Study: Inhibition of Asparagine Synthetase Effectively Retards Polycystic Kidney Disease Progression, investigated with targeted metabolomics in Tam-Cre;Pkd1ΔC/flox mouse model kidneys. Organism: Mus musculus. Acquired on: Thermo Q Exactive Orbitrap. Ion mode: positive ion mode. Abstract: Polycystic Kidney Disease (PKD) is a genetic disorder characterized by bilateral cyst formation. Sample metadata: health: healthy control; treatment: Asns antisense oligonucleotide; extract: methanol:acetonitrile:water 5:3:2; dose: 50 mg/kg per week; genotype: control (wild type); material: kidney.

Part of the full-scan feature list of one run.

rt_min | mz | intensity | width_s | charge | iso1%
1.84 | 274.201 | 2.7e5 | 1 | - | -
1.84 | 447.273 | 2.7e5 | 1 | - | -
1.84 | 218.102 | 2.6e5 | 1 | - | -
1.84 | 385.220 | 2.3e5 | 2 | - | -
1.84 | 258.134 | 2.1e5 | 2 | - | -
1.84 | 648.393 | 2.1e5 | 2 | - | -
1.84 | 753.973 | 2.1e5 | 1 | - | -
1.84 | 438.273 | 2.0e5 | 1 | - | -
1.84 | 258.984 | 1.9e5 | 1 | - | -
1.84 | 214.107 | 1.9e5 | 2 | - | -
1.84 | 240.123 | 1.8e5 | 3 | - | -
1.84 | 371.131 | 1.4e5 | 2 | - | -
1.84 | 202.107 | 1.4e5 | 1 | - | -
1.84 | 235.133 | 1.4e5 | 1 | - | -
1.84 | 195.102 | 1.4e5 | 2 | - | -
1.84 | 405.238 | 1.2e5 | 19 | - | -
1.84 | 213.112 | 1.2e5 | 9 | - | -
1.84 | 187.096 | 1.1e5 | 7 | - | -
1.84 | 253.144 | 1.1e5 | 10 | - | -
1.84 | 211.169 | 9.6e4 | 3 | - | -
1.84 | 226.144 | 2.0e6 | 2 | 1 | 14
1.84 | 188.074 | 1.7e6 | 1 | - | -
1.84 | 374.254 | 1.1e6 | 1 | 1 | 21
1.84 | 537.676 | 8.9e5 | 1 | 3 | 69
1.84 | 523.001 | 7.8e5 | 1 | 3 | 70
1.84 | 227.128 | 5.8e5 | 2 | - | -
1.84 | 567.027 | 5.8e5 | 1 | 3 | 92
1.84 | 581.703 | 5.1e5 | 1 | 3 | 99
1.84 | 552.352 | 5.0e5 | 1 | 3 | 105
1.84 | 517.326 | 4.8e5 | 1 | - | -
1.84 | 596.379 | 4.1e5 | 1 | 3 | 111
1.84 | 611.054 | 4.0e5 | 1 | - | -
1.84 | 526.325 | 3.7e5 | 1 | - | -
1.84 | 541.001 | 3.2e5 | 1 | 3 | 98
1.84 | 625.729 | 3.2e5 | 1 | - | -
1.84 | 561.353 | 2.7e5 | 1 | 3 | 94
1.84 | 550.001 | 2.7e5 | 1 | 3 | 96
1.84 | 511.984 | 2.6e5 | 1 | - | -
1.84 | 554.004 | 2.6e5 | 1 | - | -
1.84 | 564.676 | 2.6e5 | 1 | - | -
1.84 | 535.325 | 2.5e5 | 1 | 3 | 110
1.84 | 510.312 | 2.4e5 | 1 | - | -
1.84 | 266.136 | 2.3e5 | 1 | - | -
1.84 | 99.011 | 2.3e5 | 4 | - | -
1.84 | 555.676 | 2.3e5 | 1 | - | -
1.84 | 585.361 | 2.2e5 | 1 | - | -
1.84 | 224.128 | 2.1e5 | 2 | - | -
1.84 | 480.961 | 2.1e5 | 1 | - | -
1.84 | 598.030 | 1.6e5 | 1 | - | -
1.84 | 268.027 | 1.5e5 | 2 | - | -
1.84 | 123.117 | 1.5e5 | 2 | - | -
1.84 | 213.149 | 1.1e5 | 6 | - | -
1.84 | 436.160 | 6.2e5 | 2 | - | -
1.84 | 290.160 | 2.9e5 | 2 | - | -
1.84 | 570.352 | 2.9e5 | 1 | - | -
1.84 | 208.133 | 2.2e5 | 1 | - | -
1.84 | 613.040 | 2.1e5 | 1 | - | -
1.84 | 473.053 | 2.0e5 | 1 | - | -
1.84 | 192.066 | 1.6e5 | 2 | - | -
1.84 | 362.254 | 1.6e5 | 1 | - | -
1.84 | 605.379 | 1.5e5 | 1 | - | -
1.84 | 154.538 | 1.4e5 | 2 | - | -
1.84 | 195.138 | 1.3e5 | 4 | - | -
1.84 | 285.131 | 1.2e5 | 3 | - | -
1.84 | 330.163 | 8.5e4 | 20 | - | -
1.85 | 97.515 | 1.5e6 | 34 | - | -
1.85 | 204.105 | 8.4e5 | 1 | - | -
1.85 | 239.139 | 6.0e5 | 1 | - | -
1.85 | 289.027 | 5.3e5 | 1 | - | -
1.85 | 165.530 | 4.7e5 | 1 | - | -
1.85 | 270.042 | 3.5e5 | 1 | - | -
1.85 | 198.113 | 3.0e5 | 2 | - | -
1.85 | 245.138 | 2.7e5 | 2 | - | -
1.85 | 238.105 | 2.5e5 | 1 | - | -
1.85 | 243.102 | 2.1e5 | 1 | - | -
1.85 | 298.201 | 2.0e5 | 1 | - | -
1.85 | 294.006 | 1.9e5 | 1 | - | -
1.85 | 372.259 | 1.7e5 | 1 | - | -
1.85 | 278.106 | 1.6e5 | 1 | - | -
1.85 | 308.963 | 4.5e5 | 2 | - | -
1.85 | 272.033 | 2.2e5 | 2 | - | -
1.85 | 112.520 | 1.8e5 | 3 | - | -
1.85 | 308.153 | 1.7e5 | 1 | - | -
1.85 | 257.168 | 1.6e5 | 3 | - | -
1.85 | 164.523 | 1.3e5 | 1 | - | -
1.85 | 314.069 | 1.2e5 | 2 | - | -
1.85 | 267.159 | 9.6e4 | 2 | - | -
1.85 | 387.201 | 8.8e4 | 1 | - | -
1.86 | 165.076 | 1.9e6 | 1 | - | -
1.86 | 135.081 | 9.7e5 | 1 | - | -
1.86 | 349.989 | 9.6e5 | 2 | 1 | 11
1.86 | 197.551 | 8.9e5 | 1 | 2 | 24
1.86 | 316.175 | 3.4e5 | 1 | - | -
1.86 | 399.074 | 2.6e5 | 1 | - | -
1.86 | 129.055 | 2.1e5 | 1 | - | -
1.86 | 566.078 | 1.9e5 | 1 | - | -
1.86 | 402.285 | 1.6e5 | 2 | - | -
1.86 | 281.139 | 1.4e5 | 2 | - | -
1.86 | 337.105 | 1.4e5 | 1 | - | -
1.86 | 184.133 | 1.4e5 | 1 | - | -
1.86 | 293.150 | 1.2e5 | 1 | - | -
1.86 | 231.006 | 1.1e5 | 1 | - | -
1.86 | 202.144 | 9.8e4 | 1 | - | -
1.86 | 321.131 | 1.9e6 | 1 | 1 | 15
1.86 | 99.014 | 1.7e6 | 7 | - | -
1.86 | 331.205 | 8.8e5 | 1 | 1 | 24
1.86 | 315.144 | 7.0e5 | 1 | - | -
1.86 | 260.022 | 6.7e5 | 1 | - | -
1.86 | 332.243 | 5.4e5 | 1 | - | -
1.86 | 68.993 | 5.4e5 | 10 | - | -
1.86 | 619.273 | 3.7e5 | 1 | - | -
1.86 | 297.133 | 2.6e5 | 1 | - | -
1.86 | 177.038 | 2.1e5 | 1 | - | -
1.86 | 147.065 | 1.8e5 | 1 | - | -
1.86 | 246.134 | 1.6e5 | 1 | - | -
1.86 | 166.106 | 1.4e5 | 1 | - | -
1.86 | 436.704 | 1.3e5 | 2 | - | -
1.86 | 267.043 | 1.3e5 | 3 | - | -
1.86 | 337.126 | 1.2e5 | 1 | - | -
1.86 | 246.170 | 1.1e5 | 2 | - | -
1.86 | 274.028 | 8.3e4 | 1 | - | -
1.87 | 90.009 | 9.8e5 | 9 | - | -
1.87 | 88.509 | 9.6e5 | 11 | - | -
1.87 | 394.058 | 8.4e5 | 1 | - | -
1.87 | 297.144 | 4.6e5 | 1 | - | -
1.87 | 399.037 | 2.7e5 | 1 | - | -
1.87 | 271.985 | 2.1e5 | 1 | - | -
1.87 | 209.154 | 2.1e5 | 2 | - | -
1.87 | 102.092 | 1.4e5 | 5 | - | -
1.87 | 199.096 | 1.0e5 | 4 | - | -
1.87 | 222.112 | 9.4e4 | 4 | - | -
1.87 | 125.536 | 9.1e4 | 2 | - | -
1.87 | 99.512 | 2.1e6 | 2 | - | -
1.87 | 248.168 | 2.1e6 | 1 | 1 | 15
1.87 | 231.142 | 5.7e5 | 1 | - | -
1.87 | 242.139 | 3.4e5 | 4 | - | -
1.87 | 435.128 | 3.4e5 | 1 | - | -
1.87 | 244.154 | 2.9e5 | 2 | - | -
1.87 | 240.159 | 2.6e5 | 2 | - | -
1.87 | 308.197 | 2.6e5 | 2 | - | -
1.87 | 300.217 | 2.3e5 | 2 | - | -
1.87 | 259.096 | 2.2e5 | 1 | - | -
1.87 | 486.227 | 1.8e5 | 1 | - | -
1.87 | 171.102 | 1.6e5 | 2 | - | -
1.87 | 157.989 | 1.4e5 | 6 | - | -
1.87 | 426.218 | 1.3e5 | 9 | - | -
1.87 | 312.109 | 1.3e5 | 1 | - | -
1.87 | 290.142 | 9.9e4 | 1 | - | -
1.87 | 596.356 | 8.7e4 | 4 | - | -
1.88 | 230.139 | 1.5e6 | 1 | - | -
1.88 | 131.974 | 1.1e6 | 13 | - | -
1.88 | 245.092 | 9.7e5 | 1 | 1 | 16
1.88 | 170.060 | 8.9e5 | 1 | - | -
1.88 | 155.546 | 6.0e5 | 1 | - | -
1.88 | 238.144 | 5.4e5 | 1 | - | -
1.88 | 329.159 | 4.5e5 | 86 | - | -
1.88 | 374.186 | 3.5e5 | 1 | 2 | 37
1.88 | 225.068 | 3.4e5 | 1 | - | -
1.88 | 252.121 | 2.8e5 | 1 | - | -
1.88 | 172.006 | 2.1e5 | 8 | - | -
1.88 | 240.120 | 2.1e5 | 1 | - | -
1.88 | 200.143 | 2.0e5 | 1 | - | -
1.88 | 274.037 | 1.9e5 | 1 | - | -
1.88 | 169.086 | 1.6e5 | 6 | - | -
1.88 | 144.066 | 1.1e5 | 14 | - | -
1.88 | 118.528 | 1.2e6 | 18 | - | -
1.88 | 200.128 | 1.1e6 | 1 | 1 | 12
1.88 | 269.058 | 8.1e5 | 1 | - | -
1.88 | 273.167 | 7.3e5 | 1 | 1 | 13
1.88 | 76.039 | 7.1e5 | 2 | - | -
1.88 | 251.185 | 7.0e5 | 1 | - | -
1.88 | 177.559 | 4.9e5 | 2 | - | -
1.88 | 152.995 | 4.6e5 | 11 | - | -
1.88 | 247.108 | 4.4e5 | 1 | - | -
1.88 | 212.012 | 4.4e5 | 2 | - | -
1.88 | 223.169 | 3.5e5 | 1 | - | -
1.88 | 168.554 | 3.3e5 | 1 | - | -
1.88 | 157.046 | 3.0e5 | 1 | - | -
1.88 | 310.085 | 2.9e5 | 1 | - | -
1.88 | 286.635 | 2.2e5 | 2 | - | -
1.88 | 318.063 | 2.0e5 | 1 | - | -
1.88 | 178.559 | 1.9e5 | 1 | - | -
1.88 | 282.042 | 1.4e5 | 1 | - | -
1.88 | 241.143 | 1.3e5 | 3 | - | -
1.88 | 295.074 | 1.3e5 | 1 | - | -
1.88 | 156.102 | 1.3e5 | 2 | - | -
1.88 | 313.084 | 1.2e5 | 1 | - | -
1.88 | 142.962 | 9.9e4 | 6 | - | -
1.88 | 259.154 | 9.5e4 | 7 | - | -
1.88 | 547.300 | 9.1e4 | 1 | - | -
1.89 | 373.274 | 2.2e6 | 1 | 1 | 26
1.89 | 109.023 | 2.1e6 | 5 | - | -
1.89 | 333.650 | 1.7e6 | 1 | 2 | 42
1.89 | 270.170 | 1.1e6 | 1 | 1 | 14
1.89 | 355.263 | 7.7e5 | 1 | 1 | 31
1.89 | 391.284 | 6.7e5 | 1 | - | -
1.89 | 571.348 | 6.2e5 | 1 | 1 | 39
1.89 | 206.084 | 5.5e5 | 1 | - | -
1.89 | 542.322 | 4.0e5 | 2 | 1 | 25
1.89 | 288.633 | 3.1e5 | 3 | 2 | 38
1.89 | 593.330 | 3.1e5 | 1 | - | -
1.89 | 588.374 | 2.7e5 | 1 | - | -
1.89 | 354.164 | 2.6e5 | 1 | - | -
1.89 | 289.631 | 2.4e5 | 2 | - | -
1.89 | 252.159 | 2.3e5 | 2 | - | -
1.89 | 361.222 | 2.2e5 | 83 | - | -
1.89 | 409.295 | 1.5e5 | 1 | - | -
1.89 | 208.097 | 1.3e5 | 2 | - | -
1.89 | 117.530 | 1.1e5 | 7 | - | -
1.89 | 400.291 | 1.1e5 | 1 | - | -
1.89 | 337.596 | 9.8e4 | 2 | - | -
1.89 | 284.058 | 1.0e6 | 1 | - | -
1.89 | 137.133 | 7.9e5 | 2 | 1 | 12
1.89 | 180.990 | 3.9e5 | 12 | - | -
1.89 | 112.519 | 3.3e5 | 4 | - | -
1.89 | 325.085 | 1.3e5 | 1 | - | -
1.89 | 139.041 | 1.3e5 | 3 | - | -
1.89 | 143.959 | 1.1e5 | 8 | - | -
1.89 | 81.070 | 1.1e5 | 2 | - | -
1.89 | 131.049 | 2.1e6 | 1 | 1 | 9
1.89 | 188.201 | 1.0e6 | 1 | 1 | 12
1.89 | 237.149 | 8.5e5 | 1 | 1 | 13
1.89 | 171.530 | 5.5e5 | 1 | - | -
1.89 | 301.027 | 3.9e5 | 1 | - | -
1.89 | 181.086 | 3.1e5 | 1 | - | -
1.89 | 488.243 | 3.1e5 | 1 | - | -
1.89 | 358.259 | 3.0e5 | 2 | - | -
1.89 | 434.238 | 3.0e5 | 1 | - | -
1.89 | 158.986 | 2.6e5 | 12 | - | -
1.89 | 494.812 | 2.4e5 | 2 | - | -
1.89 | 342.054 | 2.0e5 | 1 | - | -
1.89 | 306.006 | 1.8e5 | 1 | - | -
1.89 | 439.194 | 1.7e5 | 1 | - | -
1.89 | 441.246 | 1.5e5 | 3 | - | -
1.89 | 308.146 | 1.3e5 | 2 | - | -
1.89 | 255.159 | 1.3e5 | 3 | - | -
1.89 | 256.154 | 1.2e5 | 2 | - | -
1.89 | 282.910 | 1.1e5 | 8 | - | -
1.89 | 170.469 | 1.0e5 | 4 | - | -
1.89 | 334.274 | 9.8e4 | 4 | - | -
1.89 | 112.967 | 8.7e4 | 9 | - | -
1.90 | 99.512 | 2.1e6 | 1 | - | -
1.90 | 186.112 | 7.7e5 | 2 | - | -
1.90 | 546.356 | 3.8e5 | 2 | 1 | 43
1.90 | 239.139 | 3.7e5 | 1 | - | -
1.90 | 198.149 | 3.3e5 | 1 | - | -
1.90 | 91.505 | 3.2e5 | 12 | - | -
1.90 | 97.065 | 2.4e5 | 2 | - | -
1.90 | 216.159 | 2.3e5 | 1 | - | -
1.90 | 286.165 | 2.3e5 | 2 | - | -
1.90 | 193.134 | 2.1e5 | 2 | - | -
1.90 | 109.524 | 2.1e5 | 11 | - | -
1.90 | 167.999 | 1.8e5 | 12 | - | -
1.90 | 339.142 | 1.2e5 | 2 | - | -
1.90 | 316.145 | 9.3e4 | 1 | - | -
1.90 | 142.960 | 8.8e4 | 4 | - | -
1.90 | 274.184 | 1.5e6 | 2 | 1 | 11
1.90 | 110.521 | 9.5e5 | 12 | - | -
1.90 | 111.522 | 8.9e5 | 10 | - | -
1.90 | 111.519 | 5.8e5 | 12 | - | -
1.90 | 202.217 | 4.7e5 | 1 | - | -
1.90 | 262.238 | 4.6e5 | 1 | - | -
1.90 | 183.988 | 3.5e5 | 11 | - | -
1.90 | 314.233 | 2.9e5 | 2 | 1 | 20
1.90 | 482.324 | 2.5e5 | 2 | - | -
1.90 | 117.028 | 1.8e5 | 8 | - | -
1.90 | 300.641 | 1.6e5 | 2 | - | -
1.90 | 269.139 | 1.5e5 | 12 | - | -
1.90 | 116.524 | 1.5e5 | 7 | - | -
1.90 | 141.091 | 1.0e5 | 9 | - | -
1.90 | 201.112 | 1.0e5 | 4 | - | -
1.90 | 98.016 | 9.8e4 | 3 | - | -
1.90 | 334.186 | 9.4e4 | 3 | - | -
1.91 | 99.512 | 2.4e6 | 7 | - | -
1.91 | 90.507 | 8.8e5 | 9 | - | -
1.91 | 216.123 | 4.8e5 | 1 | - | -
1.91 | 117.960 | 2.7e5 | 11 | - | -
1.91 | 158.190 | 1.9e5 | 1 | - | -
1.91 | 636.387 | 1.9e5 | 4 | - | -
1.91 | 303.058 | 1.7e5 | 3 | - | -
1.91 | 174.953 | 1.4e5 | 6 | - | -
1.91 | 254.047 | 1.4e5 | 2 | - | -
1.91 | 119.523 | 1.3e5 | 3 | - | -
1.91 | 309.206 | 9.8e4 | 7 | - | -
1.91 | 258.170 | 9.6e4 | 3 | - | -
1.91 | 448.290 | 9.4e4 | 9 | - | -
1.91 | 125.536 | 9.4e4 | 4 | - | -
1.91 | 291.195 | 9.3e4 | 1 | - | -
1.91 | 271.227 | 9.3e4 | 8 | - | -
1.91 | 330.675 | 8.8e4 | 4 | - | -
1.91 | 332.207 | 8.5e4 | 2 | - | -
1.91 | 184.001 | 8.4e4 | 1 | - | -
1.91 | 133.975 | 8.4e4 | 8 | - | -
1.91 | 125.096 | 8.3e4 | 6 | - | -
1.91 | 156.991 | 6.5e5 | 11 | - | -
1.91 | 345.227 | 2.8e5 | 1 | - | -
1.91 | 244.227 | 2.3e5 | 1 | - | -
1.91 | 260.222 | 2.2e5 | 2 | - | -
1.91 | 200.996 | 1.7e5 | 9 | - | -
1.91 | 149.988 | 8.6e4 | 6 | - | -
1.92 | 112.520 | 3.6e5 | 4 | - | -
1.92 | 322.165 | 2.5e5 | 1 | - | -
1.92 | 98.014 | 2.1e5 | 15 | - | -
1.92 | 155.991 | 1.7e5 | 10 | - | -
1.92 | 287.889 | 1.7e5 | 5 | - | -
1.92 | 229.142 | 1.5e5 | 4 | - | -
1.92 | 296.058 | 1.3e5 | 1 | - | -
1.92 | 101.509 | 1.2e5 | 11 | - | -
1.92 | 400.252 | 1.2e5 | 1 | - | -
1.92 | 328.915 | 1.1e5 | 7 | - | -
1.92 | 227.164 | 1.1e5 | 3 | - | -
1.92 | 324.994 | 1.1e5 | 2 | - | -
1.92 | 279.120 | 9.8e4 | 2 | - | -
1.92 | 118.050 | 8.5e4 | 18 | - | -
1.92 | 470.994 | 8.4e4 | 4 | - | -
1.92 | 109.023 | 2.3e6 | 8 | - | -
1.92 | 220.064 | 1.4e6 | 2 | 1 | 8
1.92 | 110.519 | 5.6e5 | 11 | - | -
1.92 | 274.165 | 2.9e5 | 2 | - | -
1.92 | 335.022 | 2.4e5 | 4 | - | -
1.92 | 119.528 | 1.4e5 | 9 | - | -
1.92 | 277.122 | 1.3e5 | 1 | - | -
1.92 | 165.991 | 1.3e5 | 9 | - | -
1.92 | 199.169 | 1.2e5 | 3 | - | -
1.92 | 304.248 | 1.2e5 | 4 | - | -
1.92 | 283.263 | 9.9e4 | 19 | - | -
1.92 | 637.391 | 8.7e4 | 3 | - | -
1.93 | 188.128 | 7.9e5 | 2 | - | -
1.93 | 245.095 | 4.5e5 | 1 | - | -
1.93 | 360.274 | 4.3e5 | 1 | - | -
1.93 | 309.227 | 4.2e5 | 1 | - | -
1.93 | 255.065 | 2.6e5 | 2 | - | -
1.93 | 526.258 | 2.2e5 | 1 | - | -
1.93 | 302.305 | 2.0e5 | 1 | - | -
1.93 | 200.128 | 1.7e5 | 2 | - | -
1.93 | 100.014 | 1.5e5 | 8 | - | -
1.93 | 321.298 | 1.5e5 | 3 | - | -
1.93 | 357.279 | 1.5e5 | 1 | - | -
1.93 | 119.029 | 1.4e5 | 10 | - | -
1.93 | 196.017 | 1.4e5 | 9 | - | -
1.93 | 138.995 | 1.3e5 | 10 | - | -
1.93 | 137.988 | 1.2e5 | 10 | - | -
1.93 | 397.220 | 1.2e5 | 2 | - | -
1.93 | 184.485 | 1.1e5 | 3 | - | -
1.93 | 414.306 | 9.4e4 | 1 | - | -
1.93 | 412.260 | 8.7e4 | 8 | - | -
1.93 | 185.115 | 1.6e6 | 2 | 1 | 9
1.93 | 130.533 | 8.6e5 | 13 | - | -
1.93 | 310.162 | 5.8e5 | 4 | 2 | 29
1.93 | 384.274 | 4.2e5 | 1 | 1 | 30
1.93 | 132.531 | 4.2e5 | 9 | - | -
1.93 | 276.199 | 4.1e5 | 1 | - | -
1.93 | 207.018 | 2.8e5 | 10 | - | -
1.93 | 331.209 | 2.7e5 | 2 | - | -
1.93 | 298.074 | 2.6e5 | 1 | - | -
1.93 | 315.264 | 2.5e5 | 1 | - | -
1.93 | 244.154 | 2.4e5 | 2 | - | -
1.93 | 285.076 | 1.3e5 | 3 | - | -
1.93 | 201.991 | 1.1e5 | 8 | - | -
1.93 | 302.196 | 1.1e5 | 2 | - | -
1.93 | 328.248 | 9.4e4 | 1 | - | -
1.93 | 237.185 | 8.8e4 | 2 | - | -
1.93 | 222.606 | 8.7e4 | 1 | - | -
1.93 | 267.159 | 8.4e4 | 5 | - | -
1.93 | 316.248 | 1.8e6 | 1 | 1 | 16
1.93 | 163.133 | 1.8e6 | 2 | 1 | 7
1.93 | 131.534 | 9.9e5 | 11 | - | -
1.93 | 359.327 | 8.2e5 | 1 | - | -
1.93 | 300.199 | 5.1e5 | 1 | - | -
1.93 | 375.322 | 3.9e5 | 1 | - | -
1.93 | 109.522 | 3.4e5 | 12 | - | -
1.93 | 195.993 | 3.0e5 | 13 | - | -
1.93 | 107.070 | 2.7e5 | 2 | - | -
1.93 | 306.137 | 2.5e5 | 1 | - | -
1.93 | 141.983 | 2.4e5 | 9 | - | -
1.93 | 202.016 | 2.4e5 | 2 | - | -
1.93 | 400.764 | 2.3e5 | 9 | - | -
1.93 | 150.056 | 2.1e5 | 2 | - | -
1.93 | 331.296 | 2.0e5 | 1 | - | -
1.93 | 382.259 | 1.9e5 | 1 | - | -
1.93 | 263.058 | 1.8e5 | 2 | - | -
1.93 | 406.242 | 8.4e4 | 3 | - | -
1.94 | 127.112 | 1.8e6 | 2 | 1 | 9
1.94 | 482.361 | 1.6e6 | 4 | 1 | 24
1.94 | 184.986 | 1.0e6 | 10 | 1 | 7
1.94 | 145.122 | 7.4e5 | 1 | - | -
1.94 | 288.181 | 6.7e5 | 2 | - | -
1.94 | 212.165 | 5.3e5 | 1 | - | -
1.94 | 230.175 | 4.4e5 | 2 | - | -
1.94 | 289.157 | 4.0e5 | 3 | 2 | 32
1.94 | 389.217 | 2.0e5 | 1 | - | -
1.94 | 129.543 | 1.8e5 | 2 | - | -
1.94 | 89.008 | 1.7e5 | 6 | - | -
1.94 | 114.017 | 1.6e5 | 9 | - | -
1.94 | 270.170 | 1.6e5 | 2 | - | -
1.94 | 192.067 | 1.3e5 | 1 | - | -
1.94 | 89.060 | 1.2e5 | 2 | - | -
1.94 | 209.013 | 1.2e5 | 11 | - | -
1.94 | 379.251 | 1.2e5 | 5 | - | -
1.94 | 215.128 | 1.0e5 | 4 | - | -
